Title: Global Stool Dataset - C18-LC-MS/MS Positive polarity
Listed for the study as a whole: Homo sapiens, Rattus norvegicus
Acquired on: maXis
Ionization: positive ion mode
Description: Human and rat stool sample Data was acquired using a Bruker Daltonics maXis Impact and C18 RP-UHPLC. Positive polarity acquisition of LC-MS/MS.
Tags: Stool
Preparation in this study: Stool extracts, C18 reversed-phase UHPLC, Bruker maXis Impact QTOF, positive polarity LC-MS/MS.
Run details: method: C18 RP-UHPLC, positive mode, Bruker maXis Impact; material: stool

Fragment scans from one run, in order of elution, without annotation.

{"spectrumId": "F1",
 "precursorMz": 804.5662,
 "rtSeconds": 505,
 "ms2": {"355.260": 3,"357.279": 25,"358.283": 7,"411.268": 3,"413.267": 81,"414.269": 25,"415.282": 100,"416.286": 18,"433.292": 10,"434.297": 2,"447.242": 2,"449.256": 3,"608.419": 3,"608.916": 3}}

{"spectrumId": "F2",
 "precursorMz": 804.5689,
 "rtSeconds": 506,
 "ms2": {"357.279": 30,"358.282": 5,"411.268": 3,"412.279": 3,"413.267": 58,"414.270": 15,"415.283": 100,"416.286": 19,"433.291": 14,"434.295": 2,"449.255": 2,"608.420": 3,"608.918": 3,"609.433": 2}}

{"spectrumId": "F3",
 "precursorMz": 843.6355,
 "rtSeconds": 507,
 "ms2": {"121.100": 2,"145.101": 3,"159.114": 3,"199.150": 2,"201.161": 2,"213.168": 3,"215.176": 4,"227.181": 2,"241.193": 2,"255.211": 4,"287.200": 2,"289.216": 3,"340.269": 3,"357.281": 21,"358.281": 6,"365.320": 13,"366.330": 2,"379.294": 3,"383.330": 10,"384.332": 2,"395.296": 3,"396.297": 3,"397.310": 100,"397.380": 2,"398.312": 26,"399.316": 4,"401.337": 4,"412.203": 2,"413.308": 4,"415.320": 52,"416.323": 17,"417.327": 4,"429.207": 2,"449.265": 3,"451.281": 2,"454.384": 4}}

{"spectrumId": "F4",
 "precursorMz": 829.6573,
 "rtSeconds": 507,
 "ms2": {"137.134": 4,"155.067": 5,"161.132": 5,"163.148": 4,"173.133": 4,"175.150": 4,"177.163": 5,"180.099": 4,"201.164": 6,"203.180": 4,"215.178": 6,"229.197": 4,"253.196": 5,"255.212": 6,"257.228": 5,"295.242": 5,"299.256": 10,"300.255": 4,"339.267": 5,"357.280": 44,"358.280": 17,"365.321": 100,"366.323": 36,"367.315": 4,"375.284": 5,"383.331": 92,"384.335": 23,"385.337": 6,"401.344": 53,"402.347": 12,"419.349": 8,"422.263": 4,"436.263": 5,"437.260": 7,"439.202": 4,"440.279": 8}}

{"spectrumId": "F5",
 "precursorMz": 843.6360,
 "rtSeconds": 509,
 "ms2": {"213.168": 5,"215.180": 3,"241.192": 3,"253.193": 2,"287.200": 3,"289.218": 2,"301.215": 2,"357.280": 20,"358.282": 7,"365.317": 3,"379.300": 3,"383.332": 5,"395.293": 5,"397.310": 100,"398.314": 29,"399.317": 6,"411.197": 2,"413.305": 3,"414.309": 2,"415.321": 61,"416.324": 18,"417.332": 3}}

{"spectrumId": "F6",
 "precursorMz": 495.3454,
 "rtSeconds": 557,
 "ms2": {"84.040": 4,"95.990": 4,"104.107": 5,"107.084": 5,"120.088": 3,"121.066": 3,"124.999": 5,"133.101": 3,"135.113": 3,"149.096": 4,"151.074": 3,"154.960": 3,"165.090": 9,"168.056": 3,"179.146": 5,"184.074": 10,"191.108": 3,"199.109": 3,"201.132": 4,"203.105": 5,"207.122": 3,"217.041": 3,"231.165": 3,"253.165": 3,"310.686": 3,"317.178": 4,"322.209": 3,"415.313": 5,"439.320": 3,"451.801": 3,"477.342": 5,"478.334": 3,"479.333": 3,"482.917": 4,"492.972": 3,"495.344": 100}}

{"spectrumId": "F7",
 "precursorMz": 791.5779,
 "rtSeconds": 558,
 "ms2": {"97.040": 3,"121.102": 3,"143.120": 3,"150.058": 3,"155.070": 6,"169.080": 3,"171.115": 2,"173.076": 7,"221.096": 3,"267.071": 3,"273.180": 2,"301.216": 9,"315.206": 3,"317.211": 7,"319.225": 27,"320.229": 7,"320.325": 3,"321.242": 4,"322.270": 17,"323.266": 5,"333.986": 2,"353.199": 4,"418.084": 2,"447.002": 3,"453.556": 3,"456.215": 2,"469.303": 3,"485.257": 2,"495.345": 100,"496.350": 34,"497.348": 12,"498.351": 3,"513.351": 8,"518.340": 5,"585.754": 3,"789.433": 3}}

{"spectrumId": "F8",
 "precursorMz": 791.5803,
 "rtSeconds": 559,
 "ms2": {"113.063": 5,"127.090": 7,"139.080": 6,"147.991": 5,"151.070": 5,"155.069": 14,"159.115": 8,"173.079": 6,"179.087": 5,"199.144": 8,"245.133": 5,"283.235": 5,"301.218": 9,"317.202": 17,"318.211": 6,"319.225": 42,"320.228": 12,"322.272": 33,"323.294": 7,"331.133": 5,"353.205": 5,"363.204": 5,"386.709": 5,"423.245": 5,"443.106": 6,"455.288": 7,"468.425": 5,"495.344": 100,"496.346": 54,"497.347": 18,"509.280": 7,"513.359": 11,"514.347": 10,"572.745": 5,"593.328": 6,"661.324": 5}}

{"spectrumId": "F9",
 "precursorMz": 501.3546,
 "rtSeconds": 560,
 "ms2": {"133.059": 6,"133.098": 11,"151.129": 6,"155.062": 8,"157.103": 6,"163.147": 13,"170.105": 6,"183.129": 6,"184.010": 6,"184.074": 6,"195.000": 9,"197.152": 7,"200.119": 6,"203.176": 6,"207.142": 6,"221.137": 6,"225.011": 6,"231.053": 6,"251.148": 6,"259.086": 6,"261.146": 6,"287.207": 9,"322.070": 6,"328.102": 7,"335.191": 7,"335.219": 6,"343.199": 6,"347.251": 6,"364.226": 6,"416.322": 7,"458.182": 7,"459.235": 10,"468.304": 6,"469.349": 6,"499.376": 26,"501.352": 100}}

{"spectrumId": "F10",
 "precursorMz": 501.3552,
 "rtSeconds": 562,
 "ms2": {"107.082": 7,"113.056": 11,"122.076": 8,"131.082": 8,"133.100": 10,"134.104": 8,"135.080": 8,"151.073": 7,"155.104": 8,"157.118": 9,"158.108": 9,"161.069": 8,"161.130": 11,"164.153": 7,"167.075": 8,"169.103": 8,"201.095": 7,"207.136": 8,"218.164": 8,"220.038": 8,"223.175": 12,"230.172": 8,"245.210": 8,"259.248": 8,"284.032": 8,"322.205": 8,"345.235": 8,"355.178": 8,"363.884": 8,"384.250": 8,"459.346": 8,"481.298": 10,"481.359": 8,"499.294": 8,"499.376": 35,"501.353": 100}}

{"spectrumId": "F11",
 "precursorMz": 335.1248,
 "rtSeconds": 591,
 "ms2": {"91.056": 13,"96.972": 19,"138.986": 14,"138.992": 13,"139.021": 18,"141.001": 30,"150.994": 14,"151.015": 19,"165.007": 12,"165.036": 27,"166.028": 14,"168.994": 15,"172.990": 13,"179.048": 21,"183.006": 13,"187.005": 13,"195.011": 19,"201.028": 13,"205.069": 12,"207.080": 15,"227.040": 18,"249.070": 14,"251.072": 37,"253.089": 23,"255.104": 70,"256.106": 13,"263.087": 17,"269.084": 21,"271.102": 54,"272.118": 12,"273.113": 70,"274.118": 13,"291.123": 100,"292.127": 33,"309.137": 30,"335.127": 14}}

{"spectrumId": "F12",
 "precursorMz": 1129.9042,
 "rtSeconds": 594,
 "ms2": {"149.133": 3,"163.148": 2,"169.122": 2,"177.163": 3,"195.138": 3,"209.153": 2,"223.169": 3,"245.226": 2,"249.185": 3,"263.200": 2,"323.273": 5,"341.284": 12,"342.287": 3,"359.297": 100,"360.299": 21,"361.301": 3}}

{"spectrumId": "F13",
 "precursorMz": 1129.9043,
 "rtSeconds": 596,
 "ms2": {"149.132": 3,"163.148": 3,"169.122": 3,"177.164": 3,"191.178": 3,"195.139": 4,"209.154": 3,"223.169": 2,"237.186": 2,"245.227": 3,"249.185": 3,"263.201": 3,"323.273": 5,"341.285": 15,"342.288": 4,"359.296": 100,"360.298": 23,"361.301": 4}}

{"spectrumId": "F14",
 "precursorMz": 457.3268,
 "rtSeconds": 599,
 "ms2": {"91.055": 5,"109.102": 5,"119.089": 6,"121.102": 9,"131.084": 7,"135.115": 7,"146.007": 5,"149.132": 7,"158.979": 5,"159.112": 5,"175.106": 5,"175.153": 6,"189.165": 6,"193.164": 5,"198.113": 5,"203.179": 8,"217.161": 6,"217.196": 7,"239.133": 7,"253.212": 5,"255.221": 5,"257.143": 8,"261.183": 7,"275.158": 8,"285.189": 5,"301.134": 5,"326.235": 5,"350.213": 6,"422.349": 5,"433.262": 6,"438.257": 5,"439.315": 5,"439.352": 6,"452.270": 5,"455.302": 13,"457.325": 100}}

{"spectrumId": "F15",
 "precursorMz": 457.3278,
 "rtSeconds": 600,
 "ms2": {"107.083": 10,"121.106": 5,"133.071": 5,"145.098": 7,"149.027": 5,"161.134": 6,"163.113": 5,"165.087": 8,"182.044": 6,"190.163": 6,"198.166": 5,"208.104": 5,"215.139": 5,"215.180": 5,"217.200": 5,"221.199": 5,"231.166": 6,"232.174": 5,"236.177": 5,"237.180": 9,"239.131": 5,"240.117": 5,"247.188": 5,"257.136": 7,"275.160": 6,"284.249": 8,"323.148": 5,"349.172": 5,"424.137": 5,"432.909": 5,"433.265": 8,"439.354": 7,"448.035": 5,"455.276": 6,"455.352": 10,"457.329": 100}}

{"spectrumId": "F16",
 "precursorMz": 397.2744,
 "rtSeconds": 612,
 "ms2": {"141.059": 19,"145.105": 15,"149.103": 11,"151.024": 12,"155.070": 18,"157.073": 12,"157.103": 11,"162.143": 12,"164.052": 11,"164.993": 12,"169.104": 13,"177.111": 11,"182.049": 17,"183.137": 11,"184.930": 12,"213.060": 11,"227.169": 11,"234.879": 15,"236.173": 11,"238.930": 11,"257.046": 35,"267.143": 12,"285.038": 100,"286.041": 29,"300.178": 13,"311.177": 11,"319.205": 13,"323.087": 18,"333.152": 13,"335.164": 16,"337.189": 19,"341.103": 58,"341.258": 11,"353.180": 15,"355.193": 24,"357.233": 18}}

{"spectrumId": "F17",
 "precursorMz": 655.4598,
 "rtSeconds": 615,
 "ms2": {"299.113": 2,"335.175": 9,"336.183": 6,"337.182": 71,"338.185": 19,"339.183": 5,"353.193": 7,"354.195": 2,"355.193": 100,"356.195": 24,"357.194": 6,"373.201": 7,"374.203": 2,"655.455": 8}}

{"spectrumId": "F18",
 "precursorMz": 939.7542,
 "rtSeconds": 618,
 "ms2": {"339.220": 19,"340.222": 5,"357.231": 41,"358.234": 10,"375.240": 17,"376.245": 4,"639.487": 100,"640.492": 39,"641.492": 10,"643.477": 2}}

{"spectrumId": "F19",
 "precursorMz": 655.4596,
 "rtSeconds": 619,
 "ms2": {"185.008": 3,"271.081": 3,"299.114": 4,"333.154": 2,"335.173": 9,"336.180": 6,"337.182": 70,"338.184": 11,"339.183": 7,"353.192": 9,"354.192": 4,"355.192": 100,"356.197": 20,"357.196": 5,"359.221": 2,"373.203": 5,"655.460": 7}}

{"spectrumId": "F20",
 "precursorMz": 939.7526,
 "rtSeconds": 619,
 "ms2": {"339.220": 25,"340.223": 6,"357.230": 44,"358.235": 8,"359.240": 3,"375.242": 19,"376.242": 4,"639.488": 100,"640.490": 51,"641.492": 11,"642.496": 3}}

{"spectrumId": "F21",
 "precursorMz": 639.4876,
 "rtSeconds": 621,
 "ms2": {"65.072": 3,"117.859": 3,"179.151": 3,"181.109": 4,"185.111": 3,"200.836": 4,"221.122": 3,"227.076": 3,"244.098": 3,"285.213": 3,"321.211": 15,"322.214": 6,"323.256": 9,"339.219": 100,"340.223": 17,"341.217": 8,"342.207": 4,"342.233": 5,"343.350": 3,"355.182": 4,"357.158": 5,"357.231": 97,"357.303": 3,"358.233": 25,"358.297": 3,"359.235": 7,"362.227": 3,"375.240": 38,"376.050": 3,"376.239": 7,"378.244": 4,"441.296": 5,"477.712": 4,"605.415": 3,"637.427": 3,"639.485": 19}}

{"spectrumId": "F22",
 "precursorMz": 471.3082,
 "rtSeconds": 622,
 "ms2": {"95.086": 8,"97.066": 9,"98.067": 11,"111.114": 15,"119.088": 11,"121.101": 15,"123.118": 9,"135.117": 8,"148.126": 9,"151.151": 10,"173.138": 9,"174.118": 10,"177.116": 9,"181.133": 8,"185.128": 9,"201.163": 8,"213.174": 9,"249.149": 9,"270.784": 8,"312.103": 8,"321.205": 27,"327.699": 9,"339.222": 36,"340.221": 16,"340.257": 11,"341.223": 12,"353.192": 8,"357.231": 28,"357.291": 10,"379.244": 9,"397.273": 99,"397.324": 14,"398.273": 21,"399.270": 14,"399.374": 9,"471.309": 100}}

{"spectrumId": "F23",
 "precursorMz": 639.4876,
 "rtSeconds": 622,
 "ms2": {"82.011": 3,"99.040": 4,"144.083": 3,"172.073": 3,"177.161": 3,"189.130": 3,"281.902": 3,"301.153": 5,"305.699": 3,"313.266": 3,"319.266": 3,"321.208": 20,"322.211": 6,"323.256": 9,"337.106": 4,"337.267": 4,"339.221": 100,"340.003": 3,"340.105": 3,"340.222": 23,"341.112": 3,"341.216": 4,"342.249": 3,"345.238": 3,"355.184": 5,"355.210": 5,"357.232": 84,"357.302": 6,"358.234": 19,"359.235": 3,"365.129": 4,"375.243": 36,"376.242": 10,"588.417": 3,"637.427": 3,"639.485": 18}}

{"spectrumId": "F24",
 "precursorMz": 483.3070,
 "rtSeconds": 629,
 "ms2": {"69.948": 3,"121.102": 3,"130.070": 3,"149.097": 3,"161.130": 6,"161.160": 3,"165.089": 11,"166.091": 4,"175.142": 3,"186.998": 3,"193.126": 3,"197.126": 3,"201.164": 6,"207.170": 3,"226.136": 3,"231.174": 5,"233.133": 3,"233.188": 4,"237.120": 5,"239.185": 3,"297.040": 7,"299.042": 3,"325.020": 3,"335.091": 3,"350.719": 3,"353.099": 4,"356.261": 3,"356.925": 3,"367.186": 3,"373.238": 5,"395.254": 100,"396.257": 34,"397.273": 7,"421.047": 3,"481.362": 6,"483.309": 52}}

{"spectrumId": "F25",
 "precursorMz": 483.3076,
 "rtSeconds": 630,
 "ms2": {"68.055": 3,"109.101": 3,"121.103": 3,"147.109": 5,"149.130": 5,"159.112": 4,"163.116": 5,"165.093": 10,"166.095": 4,"174.060": 3,"175.082": 3,"195.172": 3,"199.054": 3,"205.098": 3,"220.203": 3,"226.157": 3,"229.135": 3,"229.159": 3,"256.152": 3,"271.097": 3,"320.238": 3,"321.252": 3,"339.299": 3,"353.103": 6,"355.211": 4,"363.235": 4,"395.255": 100,"396.257": 31,"396.311": 4,"397.268": 9,"406.095": 3,"409.161": 3,"450.036": 3,"466.331": 4,"481.360": 4,"483.306": 55}}

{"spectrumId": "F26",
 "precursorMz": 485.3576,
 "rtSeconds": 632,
 "ms2": {"98.982": 5,"121.092": 5,"141.132": 5,"143.065": 6,"143.099": 7,"155.074": 5,"157.095": 5,"159.100": 6,"164.184": 5,"188.066": 5,"189.160": 5,"202.052": 5,"205.095": 5,"231.171": 6,"239.172": 5,"275.180": 5,"307.003": 5,"321.240": 6,"321.278": 6,"333.227": 5,"336.082": 6,"345.175": 5,"353.098": 8,"353.168": 5,"384.156": 5,"392.162": 6,"395.254": 78,"396.262": 28,"397.255": 11,"409.156": 7,"414.283": 8,"438.131": 7,"441.387": 6,"450.698": 5,"483.303": 31,"485.359": 100}}

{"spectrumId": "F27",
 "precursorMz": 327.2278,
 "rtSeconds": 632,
 "ms2": {"67.029": 7,"95.082": 9,"121.103": 7,"130.077": 6,"131.008": 7,"132.848": 6,"134.130": 7,"136.929": 6,"139.106": 6,"149.134": 6,"149.151": 7,"150.133": 7,"163.147": 9,"171.039": 6,"176.039": 6,"177.002": 6,"183.048": 6,"186.223": 11,"193.991": 6,"203.141": 6,"206.210": 8,"210.072": 7,"220.053": 6,"223.106": 7,"225.017": 6,"234.145": 6,"237.016": 6,"239.124": 8,"249.170": 7,"257.143": 7,"269.153": 6,"276.158": 7,"289.123": 6,"307.882": 7,"321.114": 7,"327.224": 100}}

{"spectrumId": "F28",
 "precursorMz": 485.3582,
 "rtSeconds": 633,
 "ms2": {"100.006": 4,"117.056": 4,"133.082": 4,"133.102": 4,"140.048": 4,"141.066": 4,"150.136": 4,"165.097": 5,"175.145": 5,"187.087": 4,"188.072": 5,"190.173": 4,"203.028": 4,"215.174": 5,"230.205": 6,"237.206": 4,"240.176": 5,"245.248": 4,"257.086": 4,"270.751": 4,"305.157": 5,"307.251": 4,"322.273": 6,"328.220": 4,"353.097": 5,"354.112": 7,"377.199": 5,"383.277": 4,"395.254": 44,"396.264": 11,"401.482": 6,"445.200": 5,"466.796": 4,"483.149": 4,"483.307": 18,"485.361": 100}}

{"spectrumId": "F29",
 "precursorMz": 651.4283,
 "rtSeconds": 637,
 "ms2": {"170.993": 2,"171.038": 2,"173.012": 2,"199.041": 2,"215.058": 2,"243.063": 2,"255.109": 2,"271.083": 4,"279.151": 3,"304.270": 2,"321.236": 5,"333.152": 2,"350.266": 5,"351.172": 7,"351.212": 3,"351.280": 2,"352.176": 2,"353.177": 28,"354.181": 9,"355.178": 5,"369.189": 9,"370.122": 2,"370.188": 5,"371.188": 100,"372.190": 27,"373.189": 14,"388.198": 2,"389.199": 6,"391.202": 2,"651.432": 14}}

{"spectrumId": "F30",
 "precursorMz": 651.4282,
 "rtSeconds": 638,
 "ms2": {"155.007": 2,"189.001": 2,"215.055": 6,"269.070": 2,"271.125": 3,"284.091": 3,"287.097": 3,"289.100": 3,"299.117": 6,"304.256": 6,"321.239": 10,"350.267": 6,"350.801": 2,"351.164": 11,"351.255": 3,"351.278": 4,"352.185": 3,"352.287": 2,"353.178": 34,"354.181": 12,"355.176": 3,"369.186": 9,"370.198": 5,"371.187": 100,"372.192": 30,"373.188": 8,"374.182": 3,"389.200": 5,"391.207": 2,"649.409": 3,"651.434": 10}}

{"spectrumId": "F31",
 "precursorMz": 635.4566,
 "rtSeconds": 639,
 "ms2": {"139.088": 5,"144.080": 7,"147.119": 5,"199.810": 5,"226.080": 6,"231.211": 5,"321.242": 24,"322.243": 10,"335.128": 11,"335.218": 8,"335.250": 8,"336.124": 6,"336.344": 5,"337.106": 5,"337.161": 7,"337.205": 53,"338.214": 25,"339.206": 6,"339.231": 7,"341.191": 5,"341.284": 5,"355.213": 100,"356.223": 25,"357.218": 5,"364.230": 5,"371.198": 8,"373.228": 60,"374.227": 13,"404.072": 7,"437.808": 5,"440.299": 5,"466.788": 5,"480.244": 5,"481.303": 5,"633.449": 5,"635.455": 26}}

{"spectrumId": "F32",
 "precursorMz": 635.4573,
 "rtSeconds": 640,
 "ms2": {"147.114": 7,"155.079": 6,"163.106": 6,"191.178": 7,"193.192": 6,"225.748": 8,"239.053": 7,"301.163": 6,"310.714": 7,"321.237": 34,"322.242": 9,"329.252": 7,"330.699": 7,"335.125": 24,"335.197": 10,"336.271": 7,"337.162": 10,"337.206": 63,"338.212": 22,"339.206": 11,"353.178": 10,"355.159": 9,"355.215": 100,"356.216": 27,"357.222": 12,"369.174": 7,"371.187": 14,"372.201": 7,"373.224": 67,"374.228": 19,"393.194": 6,"443.124": 6,"488.336": 7,"616.385": 6,"633.403": 7,"635.454": 25}}

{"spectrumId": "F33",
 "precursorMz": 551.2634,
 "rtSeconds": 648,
 "ms2": {"121.099": 5,"195.072": 5,"203.113": 4,"227.085": 6,"253.135": 7,"261.181": 6,"301.139": 7,"303.084": 4,"315.215": 4,"330.312": 5,"354.290": 4,"357.290": 5,"357.940": 5,"391.286": 4,"409.097": 5,"423.250": 7,"435.224": 4,"446.094": 5,"450.263": 5,"451.247": 8,"459.463": 4,"463.212": 6,"495.270": 15,"496.274": 11,"508.246": 4,"522.251": 6,"523.265": 34,"523.369": 5,"524.271": 14,"525.264": 11,"525.304": 5,"533.266": 5,"536.241": 14,"537.239": 4,"548.346": 5,"551.265": 100}}

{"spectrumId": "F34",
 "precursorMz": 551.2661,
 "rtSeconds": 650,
 "ms2": {"149.137": 4,"151.064": 4,"182.119": 5,"198.130": 4,"210.096": 5,"242.157": 5,"251.164": 5,"313.210": 5,"322.134": 4,"325.177": 5,"342.209": 5,"346.847": 5,"374.213": 5,"407.214": 4,"411.357": 5,"423.248": 5,"424.264": 5,"435.214": 6,"436.213": 7,"451.251": 14,"452.250": 7,"454.272": 5,"478.359": 5,"479.213": 7,"480.256": 7,"485.267": 5,"495.276": 22,"496.272": 8,"506.046": 6,"523.269": 26,"524.274": 19,"525.267": 5,"536.247": 6,"548.350": 5,"548.848": 7,"551.264": 100}}

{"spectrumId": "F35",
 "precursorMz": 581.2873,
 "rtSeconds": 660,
 "ms2": {"141.061": 9,"142.938": 47,"143.066": 10,"146.094": 13,"157.105": 9,"176.942": 9,"180.102": 10,"189.127": 9,"239.185": 9,"245.012": 9,"269.095": 10,"280.159": 9,"282.279": 9,"293.182": 10,"301.150": 20,"337.206": 10,"369.334": 10,"391.662": 11,"399.132": 9,"399.462": 9,"429.090": 9,"441.375": 9,"447.275": 10,"448.227": 9,"449.275": 9,"453.214": 9,"459.251": 9,"463.251": 12,"479.151": 10,"502.422": 13,"507.250": 9,"507.281": 10,"521.331": 9,"535.269": 100,"536.272": 33,"579.352": 33}}

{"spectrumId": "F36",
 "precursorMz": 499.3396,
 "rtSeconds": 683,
 "ms2": {"75.079": 10,"135.045": 8,"148.087": 10,"149.061": 8,"151.056": 9,"153.999": 8,"155.011": 9,"165.123": 9,"175.148": 8,"177.168": 10,"189.163": 14,"190.091": 8,"194.016": 10,"216.184": 8,"217.167": 9,"225.185": 8,"250.968": 8,"271.107": 10,"271.176": 11,"273.989": 8,"280.263": 8,"306.945": 11,"313.281": 11,"321.008": 9,"358.172": 8,"358.953": 11,"369.224": 8,"371.249": 9,"397.054": 10,"397.272": 96,"398.272": 33,"399.270": 9,"411.925": 8,"426.145": 8,"497.348": 9,"499.342": 100}}

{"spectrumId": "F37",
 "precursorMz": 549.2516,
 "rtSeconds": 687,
 "ms2": {"134.099": 8,"176.067": 7,"187.025": 7,"201.047": 8,"208.066": 7,"236.982": 7,"241.199": 7,"293.178": 8,"311.186": 12,"313.122": 7,"315.197": 10,"320.185": 7,"323.198": 7,"329.198": 14,"330.205": 7,"351.243": 7,"355.181": 10,"360.204": 7,"407.229": 8,"412.271": 8,"447.255": 8,"455.225": 9,"461.199": 11,"468.317": 9,"469.367": 8,"475.207": 10,"476.196": 8,"490.278": 8,"493.262": 16,"494.025": 9,"503.237": 7,"504.263": 7,"521.255": 30,"522.269": 23,"537.236": 8,"549.247": 100}}

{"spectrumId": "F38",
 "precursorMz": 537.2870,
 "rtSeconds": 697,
 "ms2": {"64.907": 3,"111.043": 4,"117.080": 4,"134.102": 5,"140.067": 4,"169.101": 3,"181.106": 4,"213.167": 3,"251.124": 4,"319.214": 4,"352.314": 3,"365.304": 4,"367.293": 4,"386.181": 4,"407.219": 7,"417.210": 3,"422.239": 6,"435.254": 4,"437.268": 18,"438.269": 8,"462.511": 3,"463.248": 7,"477.343": 4,"492.169": 4,"493.210": 3,"494.261": 4,"508.248": 6,"509.287": 41,"510.291": 12,"511.286": 4,"521.267": 12,"522.264": 11,"523.254": 5,"524.267": 5,"535.276": 4,"537.288": 100}}

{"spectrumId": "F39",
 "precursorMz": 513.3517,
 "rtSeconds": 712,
 "ms2": {"119.021": 4,"137.093": 4,"137.132": 4,"139.036": 4,"140.068": 4,"142.932": 4,"151.114": 4,"151.139": 4,"153.144": 4,"154.078": 5,"171.040": 4,"183.000": 5,"201.019": 4,"215.104": 5,"218.076": 4,"219.098": 4,"219.140": 4,"221.112": 4,"233.077": 4,"240.136": 5,"243.136": 4,"287.233": 4,"291.185": 5,"309.244": 4,"327.231": 4,"335.171": 5,"347.277": 4,"395.167": 4,"397.145": 5,"397.270": 91,"398.273": 20,"399.277": 6,"409.282": 4,"449.232": 6,"510.078": 5,"513.355": 100}}

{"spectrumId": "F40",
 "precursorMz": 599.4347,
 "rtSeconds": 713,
 "ms2": {"115.075": 8,"140.073": 19,"155.106": 8,"168.099": 8,"180.110": 9,"233.188": 8,"234.906": 8,"235.144": 9,"237.044": 8,"238.036": 11,"250.119": 11,"268.176": 8,"277.169": 8,"279.215": 8,"287.196": 9,"289.211": 9,"293.203": 8,"295.208": 9,"301.133": 8,"303.157": 8,"309.027": 12,"319.193": 73,"320.246": 9,"327.219": 11,"332.270": 10,"337.202": 100,"338.208": 17,"338.260": 12,"341.201": 9,"345.239": 9,"355.213": 19,"372.174": 8,"465.225": 11,"506.748": 9,"579.406": 8,"597.393": 13}}
